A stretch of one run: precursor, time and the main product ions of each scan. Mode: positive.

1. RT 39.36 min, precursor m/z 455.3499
other peaks, 0-25%: 209.1662; 210.1695; 337.2336; 336.2302; 418.3284; 227.1962; 226.1927; 210.1501; 437.3419; 211.1534; 327.2857; 344.3121; 338.2176. main peaks, 25-100%: 455.3523; 436.3390.

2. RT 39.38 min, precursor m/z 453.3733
other peaks, 0-25%: 209.1652; 336.2285; 226.1917; 210.1491; 417.3232; 343.3071; 326.2806. main peaks, 25-100%: 435.3335.

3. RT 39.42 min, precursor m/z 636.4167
other peaks, 0-25%: 547.3327; 503.3066; 309.1909; 353.2170; 397.2435; 265.1647; 459.2802; 441.2695; 221.1385; 485.2957; 371.2276; 548.3363; 415.2539; 327.2014; 573.3488; 504.3097. main peaks, 25-100%: 591.3585; 592.3624.

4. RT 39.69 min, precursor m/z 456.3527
other peaks, 0-25%: 210.1682; 338.2343; 209.1650; 337.2318; 211.1716; 419.3288; 227.1949; 226.1914; 211.1521; 435.3331; 210.1488; 336.2281; 228.1981; 328.2868; 438.3420; 212.1551. main peaks, 25-100%: 437.3390; 456.3519.

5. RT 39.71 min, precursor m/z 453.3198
other peaks, 0-25%: 336.2282; 209.1650; 226.1915; 210.1489; 417.3228; 343.3068; 326.2802; 335.2444. main peaks, 25-100%: 435.3331.

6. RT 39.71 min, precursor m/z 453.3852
other peaks, 0-25%: 336.2282; 209.1649; 226.1914; 210.1489; 417.3227; 343.3068; 326.2802; 335.2442. main peaks, 25-100%: 435.3330.

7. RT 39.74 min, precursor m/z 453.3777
other peaks, 0-25%: 336.2300; 209.1661; 226.1927; 417.3250; 210.1501; 343.3087; 326.2821. main peaks, 25-100%: 435.3354.

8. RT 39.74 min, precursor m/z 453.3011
other peaks, 0-25%: 336.2300; 209.1661; 226.1927; 210.1501; 417.3250; 343.3087; 326.2820. main peaks, 25-100%: 435.3354.

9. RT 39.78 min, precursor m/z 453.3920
other peaks, 0-25%: 336.2288; 209.1653; 226.1919; 417.3235; 210.1493; 343.3075; 326.2809. main peaks, 25-100%: 435.3339.

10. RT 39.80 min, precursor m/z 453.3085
other peaks, 0-25%: 336.2288; 209.1653; 226.1918; 210.1493; 417.3235; 343.3074; 326.2808; 436.3380; 335.2449. main peaks, 25-100%: 435.3338.

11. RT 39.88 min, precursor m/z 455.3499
other peaks, 0-25%: 337.2315; 209.1649; 210.1681; 336.2281; 226.1913; 418.3257; 227.1948; 211.1521; 210.1488; 327.2837; 437.3393; 344.3100; 228.1592; 326.2803; 229.1628; 227.1752. main peaks, 25-100%: 455.3492; 436.3362.

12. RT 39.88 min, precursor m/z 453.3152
other peaks, 0-25%: 336.2281; 209.1649; 226.1914; 436.3366; 210.1489; 417.3227; 343.3067; 326.2802; 335.2441. main peaks, 25-100%: 435.3330.

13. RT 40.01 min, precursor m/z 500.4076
other peaks, 0-25%: 464.2953; 456.3244; 383.2374; 336.2161; 338.2155; 455.3485; 355.2422; 446.2833; 387.0378; 134.9409; 383.3644; 295.2939; 478.8382; 282.0948; 276.1854; 313.8599. main peaks, 25-100%: 482.3052; 482.1048.

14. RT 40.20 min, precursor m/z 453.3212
other peaks, 0-25%: 336.2302; 209.1662; 226.1928; 210.1502; 417.3251; 343.3088; 326.2821. main peaks, 25-100%: 435.3356.

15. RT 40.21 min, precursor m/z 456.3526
other peaks, 0-25%: 210.1682; 209.1650; 338.2344; 337.2317; 211.1716; 419.3288; 227.1949; 226.1914; 435.3332; 211.1521; 210.1489; 336.2281; 228.1984; 328.2865; 212.1551; 438.3422. main peaks, 25-100%: 437.3391; 456.3520.

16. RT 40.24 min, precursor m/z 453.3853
other peaks, 0-25%: 336.2285; 209.1652; 226.1917; 210.1491; 417.3231; 343.3071; 326.2806. main peaks, 25-100%: 435.3335.

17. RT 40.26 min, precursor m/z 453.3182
other peaks, 0-25%: 336.2303; 209.1662; 226.1928; 417.3254; 210.1502; 343.3090; 436.3398; 326.2823; 335.2464. main peaks, 25-100%: 435.3358.

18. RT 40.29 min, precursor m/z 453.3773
other peaks, 0-25%: 336.2285; 209.1652; 226.1917; 210.1492; 417.3233; 343.3072; 326.2806. main peaks, 25-100%: 435.3335.

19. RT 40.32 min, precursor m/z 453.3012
other peaks, 0-25%: 336.2285; 209.1652; 226.1917; 210.1492; 417.3232; 343.3072; 326.2806; 335.2448. main peaks, 25-100%: 435.3335.

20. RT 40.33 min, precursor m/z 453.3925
other peaks, 0-25%: 336.2288; 209.1653; 226.1918; 210.1493; 417.3234; 343.3074; 326.2809. main peaks, 25-100%: 435.3338.

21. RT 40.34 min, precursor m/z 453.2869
other peaks, 0-25%: 336.2288; 209.1653; 226.1918; 210.1493; 417.3235; 343.3075; 326.2809; 436.3382; 335.2449. main peaks, 25-100%: 435.3338.

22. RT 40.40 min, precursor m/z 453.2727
other peaks, 0-25%: 336.2288; 209.1653; 226.1918; 210.1493; 417.3234; 343.3074; 326.2808. main peaks, 25-100%: 435.3338.

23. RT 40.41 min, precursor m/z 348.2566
other peaks, 0-25%: 331.0712; 339.2515; 243.1704; 226.1438; 249.8725; 136.0618; 267.8832; 338.7339; 227.1753; 276.7275; 284.2094; 306.0398; 209.1651; 320.1031; 120.0236. main peaks, 25-100%: 321.0506; 303.0401; 343.3068.

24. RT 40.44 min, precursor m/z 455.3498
other peaks, 0-25%: 209.1650; 337.2317; 210.1682; 336.2284; 418.3259; 226.1914; 227.1949; 210.1489; 211.1521; 437.3393; 327.2838; 344.3103; 229.1628; 228.1594; 326.2805; 335.2443. main peaks, 25-100%: 455.3495; 436.3364.

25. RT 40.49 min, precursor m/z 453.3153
other peaks, 0-25%: 336.2302; 209.1662; 226.1928; 417.3252; 210.1502; 343.3088; 326.2824; 335.2463. main peaks, 25-100%: 435.3357.

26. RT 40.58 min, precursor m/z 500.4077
other peaks, 0-25%: 455.3498; 456.3264; 464.2964; 338.2147; 455.2480; 355.2414; 438.3153; 482.3748; 337.2118; 435.3242; 481.9866; 230.1819; 214.8299; 472.3205; 388.6797. main peaks, 25-100%: 482.3059; 482.1068; 383.2373.

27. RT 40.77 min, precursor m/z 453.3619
other peaks, 0-25%: 336.2285; 209.1651; 226.1917; 210.1491; 417.3232; 343.3071; 326.2806. main peaks, 25-100%: 435.3335.

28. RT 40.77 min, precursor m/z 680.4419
other peaks, 0-25%: 591.3596; 547.3332; 309.1913; 353.2175; 397.2439; 662.5053; 265.1651; 441.2701; 661.5018; 503.3071; 485.2966; 221.1388; 371.2283; 529.3226; 415.2543; 459.2808. main peaks, 25-100%: 635.3859; 636.3895.

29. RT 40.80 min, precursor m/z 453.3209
other peaks, 0-25%: 336.2289; 209.1654; 226.1919; 436.3376; 210.1494; 417.3236; 343.3075; 326.2809; 335.2451. main peaks, 25-100%: 435.3340.

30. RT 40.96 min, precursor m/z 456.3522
other peaks, 0-25%: 210.1682; 338.2343; 209.1650; 337.2317; 211.1716; 419.3289; 227.1949; 435.3331; 226.1914; 211.1521; 210.1489; 336.2281; 228.1982; 212.1550; 328.2867; 438.3424. main peaks, 25-100%: 437.3391; 456.3521.

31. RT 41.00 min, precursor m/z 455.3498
other peaks, 0-25%: 209.1649; 337.2316; 210.1682; 418.3258; 336.2283; 226.1914; 227.1949; 437.3393; 210.1489; 211.1521; 327.2838; 344.3102; 228.1593; 229.1627; 326.2803; 309.2732. main peaks, 25-100%: 455.3494; 436.3363.

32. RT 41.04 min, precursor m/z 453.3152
other peaks, 0-25%: 336.2301; 209.1661; 226.1927; 210.1501; 417.3251; 436.3394; 343.3088; 326.2821; 335.2462. main peaks, 25-100%: 435.3355.

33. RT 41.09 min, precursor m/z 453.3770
other peaks, 0-25%: 336.2288; 209.1653; 226.1918; 210.1493; 417.3235; 343.3074; 326.2809. main peaks, 25-100%: 435.3338.

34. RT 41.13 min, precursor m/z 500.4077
other peaks, 0-25%: 464.2946; 383.2372; 338.2156; 456.3254; 446.2845; 455.2940; 355.2421; 337.2115; 160.0950; 455.2489; 483.2909; 483.1086; 411.2676; 356.2270; 438.3144; 427.2648. main peaks, 25-100%: 482.3051; 482.1066.

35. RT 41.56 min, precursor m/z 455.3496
other peaks, 0-25%: 209.1649; 210.1682; 337.2316; 336.2283; 418.3258; 226.1914; 227.1949; 210.1489; 437.3392; 211.1521; 327.2838; 344.3101; 228.1594; 229.1628; 326.2802; 182.1540. main peaks, 25-100%: 455.3493; 436.3363.

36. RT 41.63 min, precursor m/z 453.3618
other peaks, 0-25%: 336.2283; 209.1650; 226.1915; 417.3230; 210.1490; 343.3069; 326.2803; 335.2443. main peaks, 25-100%: 435.3332.

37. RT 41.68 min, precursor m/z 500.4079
other peaks, 0-25%: 482.3301; 482.1060; 369.2379; 338.2156; 383.2368; 456.3255; 337.2133; 355.2409; 446.2842; 455.2469; 444.2889; 482.3738; 159.0914; 455.2936; 386.3203; 438.3172. main peaks, 25-100%: 482.3029; 464.2941.

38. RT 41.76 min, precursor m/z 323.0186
other peaks, 0-25%: 295.0237; 251.0339; 305.0275; 306.0758; 120.0236; 223.0391; 175.0016; 214.0743; 243.9844. main peaks, 25-100%: 323.0186; 304.0241.

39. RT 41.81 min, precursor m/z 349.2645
other peaks, 0-25%: 276.7278; 340.7610; 303.0400; 331.0713; 343.3065; 331.2541; 227.1754; 210.1489; 285.2409; 339.7534; 228.1593; 337.2122; 245.1860. main peaks, 25-100%: 340.2592; 321.0505.

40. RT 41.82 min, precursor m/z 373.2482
other peaks, 0-25%: 245.2012; 228.1747; 172.1120; 227.1754; 228.1594; 210.1489. main peaks, 25-100%: 373.2484; 355.2229; 337.2120.

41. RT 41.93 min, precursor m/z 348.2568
other peaks, 0-25%: 321.0505; 284.7253; 330.2464; 303.0400; 331.0711; 210.1489; 337.2122; 227.1754; 284.2345; 283.7353; 136.0618; 226.1438; 249.8726; 341.2909; 225.1599; 268.8503. main peaks, 25-100%: 339.2514; 275.7200.

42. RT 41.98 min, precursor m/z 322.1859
other peaks, 0-25%: 303.0402; 295.0237; 251.0339; 277.1282; 259.1177; 214.0739; 191.0913; 213.0658. main peaks, 25-100%: 304.0240.

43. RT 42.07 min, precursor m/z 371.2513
other peaks, 0-25%: 337.2122; 354.9140; 353.0733; 353.2076; 120.0236; 244.2016; 283.1443; 352.9084; 336.2300; 353.2555; 344.7031; 292.9975; 311.1391; 290.9990; 227.1754. main peaks, 25-100%: 354.2389; 355.0700; 362.7379.

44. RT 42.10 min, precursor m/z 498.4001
other peaks, 0-25%: 480.9876; 382.2346; 454.3484; 159.0924; 455.3242; 463.2941; 354.2390; 454.2956; 482.2903; 272.1974; 471.3210; 482.3451; 224.1290; 323.0196. main peaks, 25-100%: 481.1043; 481.3035; 337.2127; 482.1081.

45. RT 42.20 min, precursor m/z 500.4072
other peaks, 0-25%: 249.9949; 455.2484; 337.2132; 336.2172; 482.3719; 450.2954; 455.3499; 468.3065; 231.9851; 251.9926; 481.9923; 420.8196; 338.2159; 160.0948; 454.3471. main peaks, 25-100%: 482.3238; 369.2380; 482.1067.

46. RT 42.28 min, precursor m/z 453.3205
other peaks, 0-25%: 209.1649; 336.2281; 226.1914; 210.1489; 417.3227; 343.3067; 326.2802. main peaks, 25-100%: 435.3330.

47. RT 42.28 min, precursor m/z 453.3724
other peaks, 0-25%: 336.2281; 209.1649; 226.1914; 417.3226; 210.1489; 343.3067; 326.2801. main peaks, 25-100%: 435.3329.

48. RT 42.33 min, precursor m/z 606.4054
other peaks, 0-25%: 562.3524; 517.3224; 309.1912; 473.2964; 265.1648; 353.2173; 397.2437; 221.1387; 429.2700; 341.2174; 385.2438; 177.1123; 441.2697; 367.2334; 297.1910; 323.2071. main peaks, 25-100%: 561.3487.

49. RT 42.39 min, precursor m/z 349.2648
other peaks, 0-25%: 303.0401; 331.0712; 276.7278; 349.2641; 339.7532; 343.3065; 340.7610; 331.2538; 227.1754; 285.2410; 339.2516; 250.8804; 337.2122; 210.1488; 306.0398; 228.1595. main peaks, 25-100%: 340.2592; 321.0505.

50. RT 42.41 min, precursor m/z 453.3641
other peaks, 0-25%: 336.2287; 209.1652; 226.1918; 210.1492; 417.3233; 343.3073; 326.2808. main peaks, 25-100%: 435.3337.

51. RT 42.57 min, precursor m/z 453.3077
other peaks, 0-25%: 336.2286; 209.1652; 226.1918; 210.1492; 417.3233; 343.3073; 326.2808; 436.3378; 335.2448. main peaks, 25-100%: 435.3337.

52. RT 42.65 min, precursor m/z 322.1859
other peaks, 0-25%: 303.0402; 295.0236; 251.0339; 277.1284; 175.0021. main peaks, 25-100%: 304.0240.

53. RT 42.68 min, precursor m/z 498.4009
other peaks, 0-25%: 481.3042; 337.2134; 355.2240; 481.1047; 255.1712; 471.3562; 382.2354; 455.3232; 454.3483; 480.9882; 463.2932; 453.3460; 354.2767; 245.1873; 159.0924; 482.1092; 443.2899. main peaks, 25-100%: 481.3405.

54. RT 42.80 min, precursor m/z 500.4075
other peaks, 0-25%: 455.2502; 338.2173; 356.2280; 369.2402; 472.3592; 482.1084; 337.2141; 482.3006; 255.1714; 327.2026; 256.1751; 355.2267; 349.1870; 481.9922; 454.3506; 383.2388. main peaks, 25-100%: 482.3448; 437.2401.

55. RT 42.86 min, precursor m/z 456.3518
other peaks, 0-25%: 210.1682; 338.2343; 209.1650; 337.2317; 211.1716; 419.3286; 227.1950; 435.3332; 226.1914; 211.1521; 336.2283; 210.1489; 228.1982; 438.3421; 328.2864; 345.3134. main peaks, 25-100%: 437.3391; 456.3519.

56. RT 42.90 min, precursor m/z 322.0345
other peaks, 0-25%: 322.0345; 303.0402; 175.0024; 277.1281. main peaks, 25-100%: 304.0239.

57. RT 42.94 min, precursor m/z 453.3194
other peaks, 0-25%: 336.2285; 209.1651; 226.1916; 417.3230; 210.1491; 343.3071; 326.2806. main peaks, 25-100%: 435.3334.

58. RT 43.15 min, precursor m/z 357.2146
other peaks, 0-25%: 216.1231; 291.1935; 263.1621; 143.0941; 322.0347; 159.0653; 184.1333; 123.1169; 339.2177; 347.7685; 348.2430; 347.7382. main peaks, 25-100%: 250.1544.

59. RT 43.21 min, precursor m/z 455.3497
other peaks, 0-25%: 337.2316; 209.1650; 210.1682; 418.3259; 336.2283; 226.1914; 227.1949; 437.3393; 210.1489; 211.1522; 327.2838; 344.3102; 228.1593; 326.2804; 229.1628; 182.1540. main peaks, 25-100%: 455.3494; 436.3363.

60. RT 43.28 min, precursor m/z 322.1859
other peaks, 0-25%: 303.0401; 175.0024; 277.1281. main peaks, 25-100%: 304.0239.

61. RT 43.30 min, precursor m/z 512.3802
other peaks, 0-25%: 467.3229; 494.3688; 495.3554; 494.1001; 467.0508; 502.9072; 502.4020; 453.3392; 354.2394; 415.2197; 343.3063; 503.7765; 210.1489; 423.0045; 503.8181. main peaks, 25-100%: 495.0823; 502.7742; 503.2760.

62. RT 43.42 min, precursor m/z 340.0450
other peaks, 0-25%: 210.1489; 227.1754; 307.2015; 267.7225; 322.0346; 209.1648; 228.1595; 322.2490; 308.2053; 226.1913; 330.2462; 330.7606; 275.7198. main peaks, 25-100%: 331.2540; 276.7278.

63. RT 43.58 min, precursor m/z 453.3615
other peaks, 0-25%: 209.1651; 336.2284; 226.1916; 210.1491; 417.3232; 343.3070. main peaks, 25-100%: 435.3333.

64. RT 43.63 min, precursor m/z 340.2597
other peaks, 0-25%: 227.1754; 291.2087; 290.7070; 330.7368; 322.0347; 267.7226; 322.2491; 228.1593; 330.2464; 307.2015; 209.1649; 331.7415; 330.7561; 282.6954; 275.7198. main peaks, 25-100%: 276.7278; 331.2537; 210.1490.

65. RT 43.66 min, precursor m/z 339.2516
other peaks, 0-25%: 307.2016; 282.1937; 330.2465; 275.7201; 267.2066; 210.1489; 227.1754; 321.2169; 241.0036; 98.0964; 321.0504; 266.7149; 211.1522; 208.1334; 228.1596; 324.2644. main peaks, 25-100%: 330.7383; 290.7071.

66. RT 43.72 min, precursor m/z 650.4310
other peaks, 0-25%: 561.3487; 309.1911; 353.2173; 517.3223; 265.1649; 397.2437; 221.1385; 441.2698; 473.2963; 385.2437; 429.2699; 485.2961; 562.3523; 341.2172; 367.2331; 323.2067. main peaks, 25-100%: 605.3749; 606.3785.

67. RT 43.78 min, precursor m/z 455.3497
other peaks, 0-25%: 209.1649; 210.1681; 337.2316; 336.2282; 437.3393; 418.3258; 226.1914; 227.1949; 210.1489; 211.1521; 327.2838; 344.3101; 228.1593; 229.1628; 326.2804; 335.2441. main peaks, 25-100%: 455.3492; 436.3362.

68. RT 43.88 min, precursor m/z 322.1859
other peaks, 0-25%: 303.0401; 175.0023. main peaks, 25-100%: 304.0238.

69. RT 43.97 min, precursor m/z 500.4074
other peaks, 0-25%: 482.3777; 338.2154; 464.2953; 456.3254; 337.2119; 273.2171; 383.2372; 481.3759; 436.3359; 209.1647; 227.1756; 446.2845; 210.1491; 437.2366. main peaks, 25-100%: 482.3047; 454.3481; 482.1071; 453.3434.

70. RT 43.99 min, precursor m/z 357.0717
other peaks, 0-25%: 347.2674; 291.1935; 216.1231; 322.0345; 340.0452; 339.2176; 348.7620; 347.7776; 338.2158; 284.2280; 120.0235; 268.9958; 263.1620; 284.7294; 143.0940. main peaks, 25-100%: 250.1544; 347.7583; 348.2595.

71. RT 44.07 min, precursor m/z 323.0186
other peaks, 0-25%: 305.0275; 295.0236; 251.0338; 304.0440; 214.0738; 175.0025. main peaks, 25-100%: 304.0240; 323.0187.

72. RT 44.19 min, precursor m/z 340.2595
other peaks, 0-25%: 227.1754; 322.0346; 228.1594; 277.2295; 267.7226; 322.2489; 330.2466; 331.7553; 330.7494; 209.1648; 326.2801; 291.2089; 275.7196; 120.0237; 322.0710. main peaks, 25-100%: 276.7278; 331.2540; 210.1489.

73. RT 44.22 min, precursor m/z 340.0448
other peaks, 0-25%: 227.1755; 322.0345; 330.2463; 267.7226; 322.2489; 228.1595; 209.1649; 330.7517; 307.2017; 290.7071; 326.2799; 330.7346; 275.7200; 120.0236; 321.0503. main peaks, 25-100%: 276.7278; 331.2540; 210.1489.

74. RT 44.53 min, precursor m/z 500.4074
other peaks, 0-25%: 482.3484; 455.2478; 370.2434; 481.9913; 355.2401; 464.2931; 468.3289; 456.3269; 338.2148; 171.8265; 356.2404; 484.1538. main peaks, 25-100%: 455.1620; 482.3000; 482.3246; 482.1060; 377.1127; 472.3730.

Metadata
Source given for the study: environmental samples
Instrument: LTQ Orbitrap Velos Pro
Time: day 0
Setting: Alex Branch stream
Health: hydraulic fracturing impacted
Material: stream water
Microcosm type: biotic
Treatment: DBNPA biocide
Study: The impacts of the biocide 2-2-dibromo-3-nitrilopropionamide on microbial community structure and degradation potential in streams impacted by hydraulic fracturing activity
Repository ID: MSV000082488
